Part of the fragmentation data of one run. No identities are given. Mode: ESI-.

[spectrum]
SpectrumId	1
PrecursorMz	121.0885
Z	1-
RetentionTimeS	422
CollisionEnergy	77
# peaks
54.944 ... 12,
61.020 ... 37,
75.081 ... 14,
78.033 ... 12,
78.967 ... 15,
96.873 ... 11,
98.074 ... 15,
98.855 ... 13,
107.002 ... 16,
121.089 ... 999

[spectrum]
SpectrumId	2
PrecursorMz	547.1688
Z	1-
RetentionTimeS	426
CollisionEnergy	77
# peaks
187.042 ... 106,
205.052 ... 97,
367.105 ... 999

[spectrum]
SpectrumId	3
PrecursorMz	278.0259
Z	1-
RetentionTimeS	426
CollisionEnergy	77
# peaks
71.014 ... 167,
152.033 ... 94,
154.012 ... 100,
178.012 ... 137,
196.023 ... 999

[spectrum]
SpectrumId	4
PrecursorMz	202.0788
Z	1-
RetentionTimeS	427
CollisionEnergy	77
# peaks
54.040 ... 73,
59.014 ... 999,
67.992 ... 72,
75.928 ... 66,
88.963 ... 81,
99.066 ... 62,
110.146 ... 67

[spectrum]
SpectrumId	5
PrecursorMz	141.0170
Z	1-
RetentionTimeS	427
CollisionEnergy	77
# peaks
59.014 ... 999

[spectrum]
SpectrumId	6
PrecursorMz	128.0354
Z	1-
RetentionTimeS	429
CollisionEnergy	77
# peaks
82.030 ... 21,
128.035 ... 999

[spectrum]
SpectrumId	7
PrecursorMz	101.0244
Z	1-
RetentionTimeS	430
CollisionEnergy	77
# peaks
41.003 ... 53,
57.035 ... 999,
101.024 ... 311

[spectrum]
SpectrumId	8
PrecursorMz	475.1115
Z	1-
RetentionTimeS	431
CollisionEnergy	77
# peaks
128.035 ... 89,
150.018 ... 89,
181.060 ... 130,
183.993 ... 77,
207.040 ... 75,
221.055 ... 112,
238.081 ... 104,
264.048 ... 80,
294.073 ... 71,
328.061 ... 999

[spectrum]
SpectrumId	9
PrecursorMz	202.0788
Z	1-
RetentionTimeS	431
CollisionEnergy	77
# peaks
59.014 ... 999,
66.073 ... 128,
114.936 ... 300,
187.063 ... 122

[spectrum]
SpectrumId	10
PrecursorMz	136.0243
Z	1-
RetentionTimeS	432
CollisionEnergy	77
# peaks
45.026 ... 94,
73.021 ... 255,
73.996 ... 62,
74.024 ... 250,
75.000 ... 58,
78.959 ... 51,
118.014 ... 999,
136.024 ... 595

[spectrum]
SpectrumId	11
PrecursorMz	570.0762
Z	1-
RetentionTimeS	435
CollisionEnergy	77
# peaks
78.959 ... 999,
96.970 ... 123,
138.988 ... 47,
158.926 ... 87,
177.992 ... 245,
223.013 ... 337,
236.989 ... 68,
346.056 ... 134,
408.011 ... 44

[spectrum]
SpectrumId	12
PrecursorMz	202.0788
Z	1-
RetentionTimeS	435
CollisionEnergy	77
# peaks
59.014 ... 999,
107.069 ... 82,
151.838 ... 98,
191.149 ... 95

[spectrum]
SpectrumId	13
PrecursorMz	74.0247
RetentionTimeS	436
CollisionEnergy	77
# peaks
44.674 ... 10,
59.330 ... 10,
69.689 ... 10,
74.025 ... 999

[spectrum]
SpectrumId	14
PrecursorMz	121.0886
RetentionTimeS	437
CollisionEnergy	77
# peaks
61.020 ... 27,
93.035 ... 16,
94.960 ... 16,
118.909 ... 14,
121.089 ... 999

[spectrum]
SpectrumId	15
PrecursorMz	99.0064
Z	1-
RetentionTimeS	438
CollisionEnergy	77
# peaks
59.014 ... 999

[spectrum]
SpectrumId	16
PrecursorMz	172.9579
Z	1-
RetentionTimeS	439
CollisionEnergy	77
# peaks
76.970 ... 306,
154.947 ... 999,
172.958 ... 86

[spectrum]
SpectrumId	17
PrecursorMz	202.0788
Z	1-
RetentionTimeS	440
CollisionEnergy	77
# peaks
55.922 ... 80,
56.032 ... 91,
59.014 ... 999,
61.988 ... 137,
156.040 ... 80

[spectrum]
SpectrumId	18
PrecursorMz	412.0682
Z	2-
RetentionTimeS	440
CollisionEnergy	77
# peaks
96.970 ... 148,
134.047 ... 999,
158.925 ... 334,
211.002 ... 127,
272.958 ... 114,
339.078 ... 152,
346.055 ... 92,
408.009 ... 122,
478.082 ... 118,
745.178 ... 127

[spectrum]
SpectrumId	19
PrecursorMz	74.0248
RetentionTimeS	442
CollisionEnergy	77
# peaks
41.617 ... 12,
54.951 ... 11,
71.799 ... 12,
74.025 ... 999

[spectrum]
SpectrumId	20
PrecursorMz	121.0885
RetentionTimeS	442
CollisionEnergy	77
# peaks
41.918 ... 15,
61.021 ... 20,
121.089 ... 999

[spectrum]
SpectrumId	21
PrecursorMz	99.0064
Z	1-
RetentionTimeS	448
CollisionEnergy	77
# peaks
59.014 ... 999,
99.009 ... 46

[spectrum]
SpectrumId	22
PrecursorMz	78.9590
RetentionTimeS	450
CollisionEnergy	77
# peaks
53.062 ... 5,
62.964 ... 21,
78.959 ... 999

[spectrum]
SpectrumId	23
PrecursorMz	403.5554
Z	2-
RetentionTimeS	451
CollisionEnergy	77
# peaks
96.970 ... 234,
134.047 ... 999,
158.925 ... 221,
272.958 ... 177,
339.077 ... 190,
346.056 ... 119,
357.089 ... 99,
381.089 ... 116,
408.011 ... 137,
728.152 ... 163

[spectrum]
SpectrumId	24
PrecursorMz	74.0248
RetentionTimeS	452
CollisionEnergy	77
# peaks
56.153 ... 12,
74.025 ... 999

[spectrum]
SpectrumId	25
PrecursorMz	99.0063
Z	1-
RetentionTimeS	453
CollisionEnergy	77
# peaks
59.014 ... 999

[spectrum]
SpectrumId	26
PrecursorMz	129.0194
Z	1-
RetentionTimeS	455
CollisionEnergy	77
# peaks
85.030 ... 999,
129.019 ... 141

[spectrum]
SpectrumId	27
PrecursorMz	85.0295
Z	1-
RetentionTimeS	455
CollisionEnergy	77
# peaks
84.990 ... 12,
85.030 ... 999

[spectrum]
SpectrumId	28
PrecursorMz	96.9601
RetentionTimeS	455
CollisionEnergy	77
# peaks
78.959 ... 16,
79.957 ... 223,
96.960 ... 999

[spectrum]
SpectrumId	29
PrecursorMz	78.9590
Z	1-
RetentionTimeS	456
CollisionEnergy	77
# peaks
62.964 ... 22,
78.959 ... 999

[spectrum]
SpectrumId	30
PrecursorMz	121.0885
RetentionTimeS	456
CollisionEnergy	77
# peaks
61.021 ... 19,
65.960 ... 15,
121.089 ... 999

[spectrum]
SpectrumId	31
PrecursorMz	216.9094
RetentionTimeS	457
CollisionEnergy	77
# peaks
59.014 ... 40,
79.957 ... 196,
96.960 ... 999

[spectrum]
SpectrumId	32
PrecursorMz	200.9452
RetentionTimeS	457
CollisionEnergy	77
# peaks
59.014 ... 999,
118.942 ... 43,
157.036 ... 44

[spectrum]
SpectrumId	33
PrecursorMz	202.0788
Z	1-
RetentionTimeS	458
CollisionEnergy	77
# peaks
49.008 ... 158,
59.014 ... 999,
71.038 ... 131,
195.943 ... 128

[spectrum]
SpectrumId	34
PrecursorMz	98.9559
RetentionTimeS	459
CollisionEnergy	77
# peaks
59.014 ... 27,
79.957 ... 16,
81.953 ... 213,
81.962 ... 27,
98.956 ... 999

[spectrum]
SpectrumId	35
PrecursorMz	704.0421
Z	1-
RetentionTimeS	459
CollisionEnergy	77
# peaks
78.959 ... 999,
96.970 ... 75,
158.925 ... 235,
176.936 ... 61,
272.957 ... 139,
282.039 ... 156,
362.004 ... 81,
384.984 ... 241,
402.995 ... 82,
606.075 ... 387

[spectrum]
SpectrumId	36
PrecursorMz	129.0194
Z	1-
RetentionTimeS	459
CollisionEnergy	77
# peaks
85.030 ... 999,
129.019 ... 134

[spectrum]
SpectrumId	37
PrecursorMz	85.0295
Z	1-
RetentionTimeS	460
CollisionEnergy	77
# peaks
46.813 ... 35,
46.977 ... 31,
48.464 ... 42,
50.624 ... 32,
54.298 ... 29,
56.167 ... 32,
64.472 ... 31,
66.599 ... 28,
72.565 ... 34,
85.030 ... 999

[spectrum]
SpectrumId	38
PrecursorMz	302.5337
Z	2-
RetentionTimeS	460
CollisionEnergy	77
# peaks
78.959 ... 999,
96.960 ... 55,
96.970 ... 132,
111.020 ... 358,
158.925 ... 172,
176.936 ... 58,
282.039 ... 140,
300.049 ... 48,
563.068 ... 63

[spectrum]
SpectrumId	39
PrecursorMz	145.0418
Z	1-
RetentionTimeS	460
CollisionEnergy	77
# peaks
101.052 ... 999,
145.042 ... 84

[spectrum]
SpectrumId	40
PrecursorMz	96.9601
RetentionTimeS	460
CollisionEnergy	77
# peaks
79.957 ... 203,
96.960 ... 999

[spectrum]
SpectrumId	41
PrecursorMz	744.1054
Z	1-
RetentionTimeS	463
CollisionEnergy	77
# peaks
78.959 ... 999,
96.970 ... 54,
134.047 ... 121,
211.001 ... 117,
312.950 ... 166,
346.055 ... 95,
429.993 ... 110,
448.004 ... 279,
490.015 ... 147,
562.036 ... 137

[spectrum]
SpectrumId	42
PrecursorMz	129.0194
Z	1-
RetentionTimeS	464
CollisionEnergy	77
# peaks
85.030 ... 999,
129.020 ... 126

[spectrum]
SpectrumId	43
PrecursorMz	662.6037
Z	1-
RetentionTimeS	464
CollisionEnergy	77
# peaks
78.959 ... 999,
96.970 ... 61,
134.047 ... 109,
158.925 ... 211,
272.957 ... 182,
328.046 ... 116,
346.056 ... 58,
408.011 ... 116,
426.022 ... 101,
540.054 ... 148

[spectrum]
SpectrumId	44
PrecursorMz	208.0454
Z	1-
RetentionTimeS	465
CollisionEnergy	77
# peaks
73.057 ... 252,
87.009 ... 387,
101.052 ... 212,
103.031 ... 182,
127.031 ... 781,
128.035 ... 999,
208.046 ... 127

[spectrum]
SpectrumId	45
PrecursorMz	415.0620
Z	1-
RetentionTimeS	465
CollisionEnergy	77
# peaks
78.959 ... 999,
96.970 ... 48,
152.996 ... 492,
171.006 ... 53,
241.012 ... 309,
333.059 ... 916

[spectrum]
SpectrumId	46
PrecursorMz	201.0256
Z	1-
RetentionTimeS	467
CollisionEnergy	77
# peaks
59.014 ... 999,
78.959 ... 50,
118.942 ... 47,
157.035 ... 49,
201.025 ... 114

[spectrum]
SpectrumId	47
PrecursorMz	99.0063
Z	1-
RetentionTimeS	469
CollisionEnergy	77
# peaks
59.014 ... 999

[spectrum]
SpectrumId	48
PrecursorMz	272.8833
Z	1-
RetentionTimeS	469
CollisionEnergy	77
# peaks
78.959 ... 172,
96.970 ... 149,
99.926 ... 335,
116.929 ... 999,
177.903 ... 42,
254.873 ... 47,
272.883 ... 176

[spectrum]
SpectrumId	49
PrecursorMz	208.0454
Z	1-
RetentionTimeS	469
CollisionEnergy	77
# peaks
73.057 ... 225,
87.009 ... 349,
101.052 ... 202,
103.031 ... 173,
127.031 ... 752,
128.035 ... 999,
208.045 ... 162

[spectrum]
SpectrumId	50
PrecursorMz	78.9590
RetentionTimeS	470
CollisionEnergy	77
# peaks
62.964 ... 21,
78.959 ... 999

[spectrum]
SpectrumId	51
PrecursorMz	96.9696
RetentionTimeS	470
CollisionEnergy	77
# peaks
78.959 ... 999,
79.957 ... 270,
96.970 ... 426

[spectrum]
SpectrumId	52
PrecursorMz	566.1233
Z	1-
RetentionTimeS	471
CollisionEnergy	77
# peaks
78.959 ... 999,
96.970 ... 196,
158.925 ... 78,
241.012 ... 63,
323.029 ... 174,
324.032 ... 298

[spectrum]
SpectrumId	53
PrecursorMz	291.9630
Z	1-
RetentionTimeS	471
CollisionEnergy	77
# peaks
78.959 ... 555,
136.965 ... 999

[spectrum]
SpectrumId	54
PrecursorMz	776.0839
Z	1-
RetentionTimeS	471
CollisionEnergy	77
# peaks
96.970 ... 352,
111.020 ... 62,
158.925 ... 128,
211.002 ... 84,
241.012 ... 231,
272.958 ... 93,
323.029 ... 999,
382.814 ... 74,
384.984 ... 116,
565.049 ... 373

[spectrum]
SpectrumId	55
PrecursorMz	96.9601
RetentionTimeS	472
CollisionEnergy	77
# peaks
78.959 ... 416,
79.957 ... 209,
96.960 ... 999

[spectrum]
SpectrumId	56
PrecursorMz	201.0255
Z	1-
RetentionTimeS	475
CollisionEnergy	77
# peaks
59.014 ... 999,
78.959 ... 53,
157.036 ... 56,
201.026 ... 107

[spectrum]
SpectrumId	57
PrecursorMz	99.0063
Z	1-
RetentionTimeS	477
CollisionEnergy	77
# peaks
59.014 ... 999

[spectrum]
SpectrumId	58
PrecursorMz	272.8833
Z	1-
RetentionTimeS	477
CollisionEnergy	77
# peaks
78.959 ... 203,
96.970 ... 174,
99.926 ... 345,
116.929 ... 999,
272.883 ... 162

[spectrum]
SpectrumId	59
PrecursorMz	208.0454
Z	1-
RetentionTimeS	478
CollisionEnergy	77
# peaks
73.057 ... 227,
87.009 ... 398,
101.052 ... 206,
103.031 ... 214,
127.031 ... 752,
128.034 ... 999,
208.045 ... 159

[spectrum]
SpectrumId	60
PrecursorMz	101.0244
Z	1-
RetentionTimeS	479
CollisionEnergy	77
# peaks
41.003 ... 68,
57.035 ... 999,
101.024 ... 352

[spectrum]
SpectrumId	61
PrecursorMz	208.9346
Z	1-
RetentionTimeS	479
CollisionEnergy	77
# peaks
73.057 ... 104,
74.060 ... 136,
78.959 ... 241,
87.009 ... 157,
88.012 ... 378,
103.031 ... 154,
121.030 ... 120,
127.032 ... 105,
128.034 ... 999,
129.038 ... 693

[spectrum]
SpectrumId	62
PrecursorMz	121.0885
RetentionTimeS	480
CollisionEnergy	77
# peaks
40.969 ... 18,
48.904 ... 17,
61.020 ... 39,
69.998 ... 16,
115.115 ... 16,
119.076 ... 18,
121.089 ... 999

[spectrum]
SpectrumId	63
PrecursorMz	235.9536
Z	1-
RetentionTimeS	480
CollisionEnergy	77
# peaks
61.988 ... 999,
121.041 ... 44,
137.991 ... 67,
154.012 ... 40,
154.062 ... 78

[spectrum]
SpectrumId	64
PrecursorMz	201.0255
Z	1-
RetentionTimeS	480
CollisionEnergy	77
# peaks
59.014 ... 999,
78.959 ... 52,
157.036 ... 62,
201.025 ... 104

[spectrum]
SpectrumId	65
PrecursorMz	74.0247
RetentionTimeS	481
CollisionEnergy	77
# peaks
42.439 ... 14,
45.464 ... 14,
46.407 ... 13,
50.628 ... 16,
53.480 ... 14,
74.025 ... 999

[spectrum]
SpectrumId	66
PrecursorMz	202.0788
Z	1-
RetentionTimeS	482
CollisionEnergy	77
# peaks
59.014 ... 999,
75.103 ... 55,
132.030 ... 186,
175.865 ... 69,
179.082 ... 59

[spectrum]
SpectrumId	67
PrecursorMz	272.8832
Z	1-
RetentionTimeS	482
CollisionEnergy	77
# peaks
78.959 ... 88,
96.970 ... 46,
99.926 ... 393,
116.929 ... 999,
272.883 ... 181

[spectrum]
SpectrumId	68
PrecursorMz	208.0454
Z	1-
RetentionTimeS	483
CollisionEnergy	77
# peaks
73.057 ... 343,
87.009 ... 690,
101.052 ... 296,
103.031 ... 348,
127.031 ... 999,
128.035 ... 802,
190.035 ... 80,
208.045 ... 241

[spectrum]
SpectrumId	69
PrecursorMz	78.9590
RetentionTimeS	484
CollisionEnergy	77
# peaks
62.964 ... 18,
78.959 ... 999

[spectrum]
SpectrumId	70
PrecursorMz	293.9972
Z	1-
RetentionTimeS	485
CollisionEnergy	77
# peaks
78.959 ... 71,
111.009 ... 999,
112.012 ... 44,
129.019 ... 42,
136.988 ... 78,
138.988 ... 64,
154.999 ... 128,
199.005 ... 123

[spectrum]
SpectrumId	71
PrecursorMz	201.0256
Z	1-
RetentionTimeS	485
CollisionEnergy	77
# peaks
59.014 ... 999,
78.959 ... 178,
157.036 ... 55,
201.025 ... 109

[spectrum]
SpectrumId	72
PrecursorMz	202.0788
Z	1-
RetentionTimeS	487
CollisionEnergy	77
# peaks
48.062 ... 61,
59.014 ... 999,
65.918 ... 66,
75.976 ... 67,
77.035 ... 66,
90.934 ... 74,
173.928 ... 64

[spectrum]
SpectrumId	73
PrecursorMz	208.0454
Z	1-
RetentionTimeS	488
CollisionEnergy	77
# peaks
73.057 ... 364,
87.009 ... 686,
101.052 ... 313,
103.031 ... 321,
127.031 ... 999,
128.035 ... 926,
145.042 ... 42,
190.035 ... 64,
208.046 ... 264

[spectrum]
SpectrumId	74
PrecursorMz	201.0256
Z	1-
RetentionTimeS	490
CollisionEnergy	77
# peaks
59.014 ... 999,
78.959 ... 206,
157.036 ... 52,
201.025 ... 112

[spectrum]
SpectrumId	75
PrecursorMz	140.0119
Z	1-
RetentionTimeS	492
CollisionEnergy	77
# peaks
59.014 ... 118,
78.959 ... 999,
140.012 ... 61

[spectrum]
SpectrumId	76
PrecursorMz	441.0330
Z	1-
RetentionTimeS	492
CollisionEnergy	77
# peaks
78.959 ... 999,
96.970 ... 244,
158.926 ... 159,
176.936 ... 365

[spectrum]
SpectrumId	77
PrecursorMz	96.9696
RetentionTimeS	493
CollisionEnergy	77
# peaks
78.959 ... 999,
96.970 ... 466

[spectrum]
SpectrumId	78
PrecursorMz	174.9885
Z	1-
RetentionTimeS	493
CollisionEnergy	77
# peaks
43.019 ... 45,
59.014 ... 117,
78.959 ... 999,
112.012 ... 50,
113.016 ... 75,
156.944 ... 49

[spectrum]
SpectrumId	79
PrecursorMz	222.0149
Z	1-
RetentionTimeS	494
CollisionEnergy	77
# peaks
78.959 ... 999,
140.012 ... 422

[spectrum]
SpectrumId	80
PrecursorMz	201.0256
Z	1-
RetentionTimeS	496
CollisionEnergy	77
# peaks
59.014 ... 999,
78.959 ... 126,
157.036 ... 75,
201.026 ... 122

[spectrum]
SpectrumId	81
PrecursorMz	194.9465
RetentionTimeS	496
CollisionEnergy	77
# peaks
76.970 ... 230,
78.959 ... 678,
88.012 ... 215,
89.016 ... 222,
96.970 ... 846,
99.926 ... 587,
114.019 ... 604,
115.023 ... 357,
176.895 ... 999,
177.903 ... 149

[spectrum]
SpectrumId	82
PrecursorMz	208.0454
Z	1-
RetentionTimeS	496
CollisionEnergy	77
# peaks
73.057 ... 372,
83.041 ... 41,
87.009 ... 699,
101.052 ... 312,
103.031 ... 326,
127.031 ... 978,
128.035 ... 999,
190.035 ... 63,
208.046 ... 226

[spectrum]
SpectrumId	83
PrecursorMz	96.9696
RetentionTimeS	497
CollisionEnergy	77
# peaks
78.959 ... 999,
96.970 ... 437

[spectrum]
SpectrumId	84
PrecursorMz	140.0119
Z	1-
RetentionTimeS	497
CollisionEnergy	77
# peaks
59.014 ... 999

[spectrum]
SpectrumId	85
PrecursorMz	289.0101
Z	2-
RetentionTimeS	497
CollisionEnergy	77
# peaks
78.959 ... 999,
96.970 ... 205,
111.020 ... 133,
113.025 ... 105,
158.925 ... 126,
184.977 ... 117,
192.962 ... 101,
198.954 ... 323,
202.988 ... 101,
402.994 ... 113

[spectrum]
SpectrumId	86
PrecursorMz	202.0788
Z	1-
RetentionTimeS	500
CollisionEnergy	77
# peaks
59.014 ... 999,
78.959 ... 43,
157.911 ... 54,
159.034 ... 49

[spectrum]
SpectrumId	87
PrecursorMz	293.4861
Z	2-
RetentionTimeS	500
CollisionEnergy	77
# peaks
78.959 ... 996,
111.009 ... 999,
134.047 ... 566,
154.999 ... 114,
176.936 ... 112,
220.147 ... 99,
221.155 ... 198,
236.106 ... 195,
278.872 ... 246,
392.903 ... 162

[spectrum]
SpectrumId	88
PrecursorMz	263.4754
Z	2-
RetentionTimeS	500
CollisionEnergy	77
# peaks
59.014 ... 49,
78.959 ... 981,
107.037 ... 61,
134.047 ... 999,
135.051 ... 47,
198.905 ... 42,
260.862 ... 45,
278.872 ... 534,
279.873 ... 45,
392.903 ... 134

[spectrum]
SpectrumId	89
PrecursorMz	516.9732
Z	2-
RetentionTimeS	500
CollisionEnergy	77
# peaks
134.047 ... 499,
158.925 ... 999,
278.872 ... 702,
340.827 ... 310,
426.021 ... 699,
509.947 ... 927,
510.949 ... 269,
527.958 ... 291,
589.914 ... 362,
607.922 ... 262

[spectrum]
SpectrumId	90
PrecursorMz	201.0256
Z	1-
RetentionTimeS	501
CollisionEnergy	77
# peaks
59.014 ... 999,
78.959 ... 87,
157.036 ... 72,
201.025 ... 105

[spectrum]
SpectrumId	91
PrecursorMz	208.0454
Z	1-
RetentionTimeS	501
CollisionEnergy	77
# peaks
73.057 ... 333,
87.009 ... 635,
101.052 ... 320,
103.031 ... 299,
127.031 ... 999,
128.035 ... 960,
190.035 ... 60,
208.045 ... 193

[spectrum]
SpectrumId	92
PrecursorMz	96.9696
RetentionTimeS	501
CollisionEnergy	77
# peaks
78.959 ... 999,
79.957 ... 48,
96.970 ... 427

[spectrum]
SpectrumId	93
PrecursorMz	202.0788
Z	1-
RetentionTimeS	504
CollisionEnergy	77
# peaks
56.908 ... 64,
59.014 ... 999,
69.861 ... 63,
77.019 ... 67,
81.837 ... 69,
86.302 ... 68,
90.804 ... 60,
115.584 ... 68,
127.297 ... 62,
131.642 ... 61

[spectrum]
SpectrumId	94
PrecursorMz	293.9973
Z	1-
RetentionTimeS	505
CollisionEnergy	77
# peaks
111.009 ... 999,
112.012 ... 49,
138.988 ... 63,
154.999 ... 123,
199.005 ... 71

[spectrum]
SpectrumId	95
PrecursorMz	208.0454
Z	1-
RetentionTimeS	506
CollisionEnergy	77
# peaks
73.057 ... 317,
87.009 ... 564,
101.052 ... 263,
103.031 ... 295,
127.031 ... 947,
128.035 ... 999,
190.035 ... 60,
208.045 ... 219

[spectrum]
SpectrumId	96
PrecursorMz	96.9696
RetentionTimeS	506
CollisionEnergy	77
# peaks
78.959 ... 999,
79.957 ... 80,
96.970 ... 438

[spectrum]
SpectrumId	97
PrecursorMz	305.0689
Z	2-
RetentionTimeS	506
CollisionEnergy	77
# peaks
74.025 ... 235,
78.959 ... 124,
99.056 ... 180,
128.035 ... 856,
143.046 ... 999,
153.067 ... 103,
179.046 ... 242,
210.088 ... 203,
254.078 ... 226,
272.089 ... 305

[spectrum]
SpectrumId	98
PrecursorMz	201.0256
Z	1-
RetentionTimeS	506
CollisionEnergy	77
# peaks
59.014 ... 999,
78.959 ... 264,
157.035 ... 75,
201.026 ... 107

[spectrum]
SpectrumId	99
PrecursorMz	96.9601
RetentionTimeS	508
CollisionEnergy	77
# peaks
78.959 ... 999,
79.957 ... 119,
96.960 ... 487

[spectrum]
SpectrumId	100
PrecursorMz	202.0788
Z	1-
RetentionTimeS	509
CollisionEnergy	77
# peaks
59.014 ... 999,
77.971 ... 62,
78.959 ... 113,
115.021 ... 64,
118.112 ... 61

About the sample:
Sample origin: Mus musculus
MS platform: Thermo orbitrap exploris 240
Material: differentiated brown adipocytes
Treatment: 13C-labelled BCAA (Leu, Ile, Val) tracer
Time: 24 h
Genotype: control (empty vector)
Sample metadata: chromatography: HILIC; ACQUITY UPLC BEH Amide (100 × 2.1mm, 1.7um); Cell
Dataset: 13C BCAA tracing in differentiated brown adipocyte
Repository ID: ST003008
